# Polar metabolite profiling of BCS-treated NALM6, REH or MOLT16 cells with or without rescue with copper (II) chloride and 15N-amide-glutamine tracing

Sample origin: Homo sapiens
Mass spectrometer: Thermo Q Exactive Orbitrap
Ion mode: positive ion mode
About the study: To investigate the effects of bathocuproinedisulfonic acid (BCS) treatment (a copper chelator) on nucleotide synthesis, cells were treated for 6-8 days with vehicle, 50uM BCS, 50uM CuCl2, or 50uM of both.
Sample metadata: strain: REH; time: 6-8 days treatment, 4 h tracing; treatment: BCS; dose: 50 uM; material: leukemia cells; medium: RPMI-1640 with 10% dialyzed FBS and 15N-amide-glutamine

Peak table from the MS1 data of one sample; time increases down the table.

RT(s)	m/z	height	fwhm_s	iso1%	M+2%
710	266.026	1.0e5	10	-	-
712	220.093	4.6e5	13	-	-
712	354.047	4.2e5	18	-	-
712	176.103	3.9e5	105	-	-
712	443.051	3.8e5	10	26	-
712	465.032	2.8e5	18	-	-
712	289.066	1.8e5	25	-	-
712	269.037	1.5e5	19	-	-
712	371.072	1.5e5	18	-	-
712	473.105	1.3e5	16	-	-
712	395.092	1.1e5	21	-	-
712	289.102	9.3e4	12	-	-
712	229.199	8.8e4	428	-	-
713	619.163	5.8e5	13	20	-
713	348.055	3.4e5	37	-	-
713	319.065	2.7e5	101	-	-
713	165.051	1.6e5	16	-	-
713	323.045	1.3e5	10	-	-
713	200.041	1.2e5	12	-	-
713	315.066	1.1e5	10	-	-
713	537.039	1.0e5	30	-	-
713	618.069	1.0e5	51	-	-
713	172.061	9.3e4	24	-	-
713	194.030	8.6e4	12	-	-
713	460.077	8.3e4	7	-	-
715	164.067	9.3e5	18	11	14
715	277.102	4.4e5	16	-	-
715	236.051	3.0e5	15	-	-
715	82.014	2.1e5	15	-	-
715	213.036	1.6e5	13	-	-
715	259.092	1.5e5	15	-	-
715	590.089	1.2e5	16	-	-
715	203.150	1.2e5	21	-	-
715	274.040	1.1e5	13	-	-
715	593.079	9.0e4	7	-	-
715	208.093	8.5e4	28	-	-
716	454.096	4.9e5	13	22	28
716	265.066	1.4e5	18	-	-
716	197.023	1.4e5	13	-	-
716	115.039	9.3e4	39	-	-
716	182.091	9.3e4	63	-	-
716	506.076	9.2e4	27	-	-
716	141.051	9.0e4	13	-	-
716	471.090	8.8e4	28	-	-
716	196.026	8.7e4	9	-	-
718	388.047	7.0e5	16	-	-
718	164.103	3.9e5	36	-	-
718	404.021	1.3e5	19	-	-
719	144.066	4.9e5	74	-	-
719	344.058	1.9e5	22	-	-
719	746.096	9.7e4	15	-	-
722	126.055	6.3e5	56	8	-
722	97.028	1.6e5	9	-	-
722	490.084	1.3e5	70	-	-
724	249.071	6.9e5	14	9	-
724	675.163	6.8e5	18	26	17
724	263.087	6.2e5	13	11	-
724	245.076	3.2e5	13	-	-
724	271.053	1.6e5	13	-	-
724	618.320	8.6e4	15	-	-
725	184.108	3.6e5	105	-	-
725	190.119	2.7e5	51	-	-
725	428.083	2.7e5	20	-	-
725	410.072	1.2e5	24	-	-
725	332.973	1.2e5	21	-	-
725	411.117	1.1e5	16	-	-
725	333.055	8.0e4	18	-	-
725	427.086	7.6e4	14	-	-
727	617.944	1.0e5	23	-	-
727	259.021	1.0e5	15	-	-
727	128.071	7.7e4	71	-	-
728	475.082	1.7e5	39	-	-
728	717.977	9.6e4	14	-	-
728	213.016	8.4e4	23	-	-
730	142.939	1.6e5	12	-	-
730	215.081	1.1e5	12	-	-
730	88.022	9.2e4	459	-	-
731	484.975	7.6e5	15	-	-
731	502.003	5.6e5	17	-	-
731	524.970	3.0e5	17	26	-
731	613.122	2.7e5	21	27	-
731	97.029	1.8e5	20	-	-
731	523.972	1.4e5	15	-	-
731	497.957	1.4e5	17	-	-
731	529.924	9.1e4	11	-	-
733	507.940	9.1e5	15	25	15
733	548.970	8.1e5	17	32	14
733	547.973	3.6e5	17	-	-
733	506.943	3.5e5	15	-	-
733	475.988	1.7e5	15	-	-
733	505.094	8.7e4	20	-	-
733	617.819	8.2e4	35	-	-
734	487.085	4.5e5	24	21	-
734	444.031	2.2e5	20	-	-
734	333.093	9.2e4	20	-	-
736	320.060	7.2e5	15	11	-
736	264.082	1.0e5	20	-	-
736	225.016	9.8e4	15	-	-
736	243.026	9.2e4	18	-	-
737	148.074	1.0e6	6	-	-
737	310.008	6.2e5	17	-	-
737	384.076	5.1e5	33	13	-
737	292.981	3.8e5	15	-	-
737	176.995	3.7e5	15	-	-
737	249.108	3.1e5	14	-	-
737	258.109	2.9e5	8	-	-
737	231.097	2.8e5	6	-	-
737	505.069	2.5e5	6	-	-
737	314.963	2.1e5	17	-	-
737	439.938	1.4e5	17	-	-
737	825.967	9.6e4	12	-	-
739	417.969	2.4e5	17	-	-
739	127.039	1.7e5	23	-	-
739	401.102	1.5e5	17	-	-
739	389.031	1.3e5	18	-	-
739	337.134	1.2e5	23	-	-
739	847.934	9.8e4	12	-	-
739	382.958	9.2e4	20	-	-
740	362.984	8.8e5	20	8	-
740	245.040	2.3e5	14	-	-
740	297.055	1.6e5	15	-	-
740	468.055	1.2e5	27	-	-
740	305.060	1.2e5	15	-	-
740	207.005	1.0e5	15	-	-
742	680.994	2.3e5	12	-	-
742	400.968	2.0e5	20	-	-
742	702.977	1.9e5	14	-	-
742	396.075	1.4e5	36	-	-
742	256.030	1.1e5	15	-	-
742	356.081	1.1e5	20	-	-
742	706.222	7.7e4	48	-	-
742	529.082	7.6e4	27	-	-
743	215.016	3.9e5	18	-	-
743	98.984	1.1e5	21	-	-
745	384.966	2.4e5	32	-	-
745	507.055	1.1e5	24	-	-
745	426.965	1.1e5	17	-	-
745	385.047	9.2e4	15	-	-
745	724.961	8.7e4	14	-	-
746	362.082	5.5e5	15	13	-
746	440.961	1.5e5	30	-	-
746	285.155	1.4e5	42	-	-
751	485.986	5.9e5	17	12	-
751	483.991	4.9e5	17	-	-
751	716.192	4.0e5	18	29	52
751	507.956	3.7e5	20	28	12
751	484.989	3.6e5	17	-	-
751	353.002	2.4e5	18	-	-
751	506.958	2.0e5	18	-	-
752	505.960	2.2e5	18	-	-
752	371.012	1.6e5	18	-	-
752	461.104	1.0e5	26	-	-
754	507.110	1.3e5	32	-	-
755	342.041	7.9e4	17	-	-
755	390.064	7.6e4	29	-	-
757	271.005	1.2e5	14	-	-
757	335.071	9.2e4	18	-	-
757	370.076	8.9e4	20	-	-
757	493.094	8.7e4	48	-	-
757	286.979	7.8e4	14	-	-
759	361.039	3.5e5	20	-	-
759	248.040	2.5e5	15	-	-
759	378.065	2.1e5	36	-	-
759	266.050	1.5e5	17	-	-
759	230.092	1.3e5	36	-	-
759	400.087	1.2e5	15	-	-
759	249.024	9.0e4	15	-	-
759	398.994	7.7e4	18	-	-
760	306.092	5.2e5	14	-	-
760	328.074	4.5e5	14	-	-
760	308.090	3.0e5	42	16	-
760	383.022	2.8e5	18	17	-
760	228.098	2.5e5	35	-	-
762	230.027	5.2e5	35	-	-
762	189.160	4.4e5	20	10	-
762	263.087	1.9e5	17	-	-
762	280.113	1.3e5	14	-	-
762	344.048	1.1e5	12	-	-
763	284.991	1.5e5	18	-	-
763	425.043	1.2e5	15	-	-
763	304.022	9.6e4	18	-	-
763	362.036	8.6e4	18	-	-
765	243.964	6.3e5	17	7	-
765	359.057	2.7e5	48	-	-
765	993.504	2.5e5	29	-	-
765	993.905	2.3e5	61	-	-
765	403.060	2.0e5	15	-	-
765	993.304	1.9e5	50	50	-
765	710.503	1.7e5	55	-	-
765	464.940	1.2e5	17	-	-
765	710.645	1.1e5	29	-	-
765	407.984	9.4e4	29	-	-
765	392.081	7.6e4	15	-	-
766	709.931	5.0e5	41	-	-
766	246.000	3.4e5	35	-	-
766	709.788	3.0e5	55	-	-
766	993.704	2.4e5	39	-	-
766	234.077	1.6e5	21	-	-
766	827.753	1.5e5	12	227	-
766	994.105	1.3e5	33	-	-
766	302.242	1.3e5	258	-	-
766	259.938	9.3e4	17	-	-
766	231.097	9.3e4	29	-	-
766	232.042	8.7e4	24	-	-
768	424.101	6.6e5	12	16	-
768	710.074	3.9e5	71	-	-
768	407.042	3.5e5	18	17	-
768	402.086	3.3e5	17	14	-
768	710.360	2.6e5	50	-	-
768	827.920	1.8e5	18	143	-
768	709.644	1.5e5	41	-	-
768	284.059	1.4e5	60	-	-
768	343.026	1.2e5	23	-	-
768	320.000	8.6e4	21	-	-
768	176.140	8.0e4	23	-	-
769	710.217	3.9e5	30	-	-
769	480.098	3.2e5	18	20	-
769	485.053	1.8e5	17	26	-
769	828.755	1.4e5	17	-	-
769	621.190	1.4e5	54	-	-
769	345.049	8.8e4	18	-	-
771	333.092	4.2e5	14	11	-
771	621.440	2.1e5	50	-	-
771	453.954	9.5e4	42	-	-
772	321.044	1.5e5	26	-	-
772	828.588	1.5e5	20	-	-
772	369.248	1.5e5	24	-	-
772	463.071	1.1e5	20	-	-
772	621.065	7.8e4	32	-	-
774	116.071	9.6e5	18	6	-
774	334.076	3.5e5	17	13	-
774	621.691	1.2e5	33	-	-
775	420.331	8.2e5	17	-	-
775	399.249	5.1e5	6	14	-
775	115.087	2.3e5	20	-	-
775	406.058	1.9e5	56	-	-
775	680.475	1.6e5	24	42	-
775	377.165	1.6e5	9	-	-
775	663.452	1.4e5	29	59	-
775	461.358	1.4e5	160	-	-
775	290.268	1.0e5	157	-	-
775	457.303	1.0e5	181	-	-
775	352.320	8.4e4	68	-	-
775	338.341	8.2e4	122	-	-
781	162.962	1.9e5	29	-	-
781	536.008	1.8e5	26	25	-
781	710.789	8.2e4	33	-	-
783	253.103	4.9e5	27	10	-
783	446.094	9.2e4	23	-	-
783	377.081	8.7e4	26	-	-
784	180.972	1.0e5	21	-	-
786	412.940	1.0e5	50	-	-
786	621.816	9.2e4	79	-	-
787	390.958	2.1e5	38	-	-
787	339.054	1.2e5	14	-	-
792	523.999	7.6e5	17	40	13
792	526.990	5.5e5	17	13	-
792	545.966	3.2e5	17	41	30
792	563.974	8.9e4	18	-	-
792	171.029	8.6e4	17	-	-
792	566.967	8.0e4	17	-	-
793	401.010	6.9e5	15	14	7
793	345.044	6.2e5	15	13	-
793	548.961	1.9e5	18	33	-
793	386.071	1.5e5	15	-	-
793	586.993	1.5e5	20	-	-
793	589.984	1.2e5	18	31	-
793	317.049	1.2e5	17	-	-
793	421.108	1.2e5	14	-	-
793	184.944	1.1e5	33	-	-
793	327.033	9.6e4	15	-	-
793	587.992	9.5e4	18	55	-
793	444.079	8.0e4	17	-	-
795	621.315	1.9e5	80	-	-
795	358.076	8.0e4	17	-	-
796	278.134	1.6e5	32	-	-
796	407.019	1.4e5	17	-	-
796	482.114	1.3e5	15	-	-
798	347.071	8.0e5	14	13	-
798	621.565	1.7e5	88	-	-
799	369.052	2.1e5	15	-	-
799	755.129	9.5e4	27	41	46
801	286.055	7.8e4	18	-	-
801	513.120	7.5e4	18	-	-
804	161.129	7.0e5	20	6	-
804	148.074	3.4e5	6	-	-
804	144.102	3.3e5	23	-	-
804	249.108	1.8e5	9	-	-
804	131.047	1.3e5	9	-	-
804	231.097	1.2e5	8	-	-
804	221.003	1.1e5	6	-	-
806	520.105	2.2e5	24	23	-
806	457.074	1.6e5	14	-	-
807	393.003	1.2e5	18	-	-
807	331.028	1.1e5	20	-	-
809	366.065	7.1e5	18	15	-
810	371.020	4.1e5	17	12	-
812	348.055	1.1e5	17	-	-
812	491.084	9.2e4	23	-	-
822	474.085	1.3e5	53	-	-
822	172.982	8.1e4	24	-	-
824	234.982	1.9e5	15	-	-
833	347.071	2.9e5	15	17	-
833	714.806	8.7e4	15	-	-
835	714.556	1.1e5	23	81	-
836	304.065	9.8e5	14	12	-
836	276.070	3.4e5	14	12	-
836	286.055	2.4e5	14	-	-
836	203.103	1.7e5	43	-	-
836	441.134	9.7e4	12	-	-
836	407.053	8.4e4	14	-	-
836	240.050	8.3e4	12	-	-
838	366.039	7.1e5	17	12	-
838	212.056	2.4e5	15	-	-
838	388.021	2.3e5	17	-	-
838	258.060	1.9e5	14	-	-
838	380.128	1.4e5	12	-	-
838	687.106	1.3e5	12	28	-
839	246.181	6.5e5	21	13	-
839	194.045	3.0e5	15	-	-
839	382.013	1.1e5	15	-	-
841	476.196	1.7e5	12	-	-
841	468.181	1.2e5	12	-	-
841	385.071	1.0e5	17	-	-
841	84.081	9.7e4	23	-	-
842	530.081	1.0e5	17	-	-
842	714.472	7.5e4	32	134	-
844	129.102	1.8e5	27	-	-
844	714.639	1.3e5	26	78	-
844	137.117	1.2e5	18	-	-
845	154.124	2.4e5	20	-	-
845	136.100	1.2e5	18	-	-
845	403.047	9.6e4	23	-	-
845	191.077	9.0e4	21	-	-
847	199.091	1.5e5	20	-	-
848	714.723	1.4e5	17	-	-
848	90.095	1.2e5	20	-	-
848	154.130	8.0e4	18	-	-
850	177.109	1.2e5	21	-	-
857	507.055	9.9e4	21	-	-
864	70.065	1.5e5	6	-	-
865	580.954	8.6e4	14	-	-
868	366.065	1.8e5	21	-	-
868	290.240	8.7e4	446	-	-
870	175.182	1.1e5	12	-	-
870	138.092	9.1e4	493	-	-
871	175.058	1.8e5	9	-	-
871	371.020	1.3e5	20	-	-
873	175.136	8.7e4	8	-	-
873	175.104	8.6e4	11	-	-
874	175.126	4.7e5	18	-	-
874	70.065	4.3e5	27	-	-
874	219.109	1.0e5	21	-	-
874	119.090	7.9e4	438	-	-
876	158.093	9.8e5	26	-	-
876	175.127	5.1e5	24	-	-
876	175.129	1.9e5	27	-	-
876	179.091	1.2e5	21	-	-
876	75.075	1.1e5	8	-	-
876	371.211	1.0e5	14	-	-
876	175.090	9.5e4	168	-	-
876	230.175	8.2e4	421	-	-
877	88.076	5.9e5	11	6	-
877	116.071	2.6e5	29	-	-
877	710.503	1.1e5	21	-	-
877	213.075	8.9e4	17	-	-
879	184.124	9.8e5	27	-	-
879	175.180	2.4e5	12	-	-
879	185.119	1.7e5	29	-	-
879	157.109	1.5e5	21	-	-
879	238.114	1.2e5	23	-	-
879	186.134	9.3e4	29	-	-
880	130.098	7.9e5	21	7	-
880	128.954	5.5e5	39	-	-
880	219.083	4.8e5	23	-	-
880	175.109	2.0e5	30	-	-
880	253.096	1.7e5	29	-	-
880	175.057	1.7e5	27	-	-
880	251.185	1.1e5	500	-	-
880	75.076	1.1e5	17	-	-
880	175.134	7.9e4	20	-	-
882	184.130	3.6e5	29	-	-
882	167.104	2.2e5	26	-	-
883	207.109	2.7e5	23	-	-
883	138.106	2.2e5	24	-	-
883	229.091	1.1e5	24	-	-
883	187.132	9.1e4	26	-	-
883	235.056	8.7e4	15	-	-
886	828.087	1.1e5	11	-	-
889	621.315	1.2e5	9	-	-
892	184.181	1.7e5	454	-	-
894	88.076	6.0e5	14	-	-
894	521.065	3.4e5	18	21	9
894	151.097	8.2e4	456	-	-
895	543.048	1.0e5	17	38	-
911	396.914	9.8e4	249	-	-
912	159.077	1.1e5	44	-	-
921	219.190	7.6e4	115	-	-
928	218.186	7.0e5	126	-	-
928	221.003	7.8e4	6	-	-
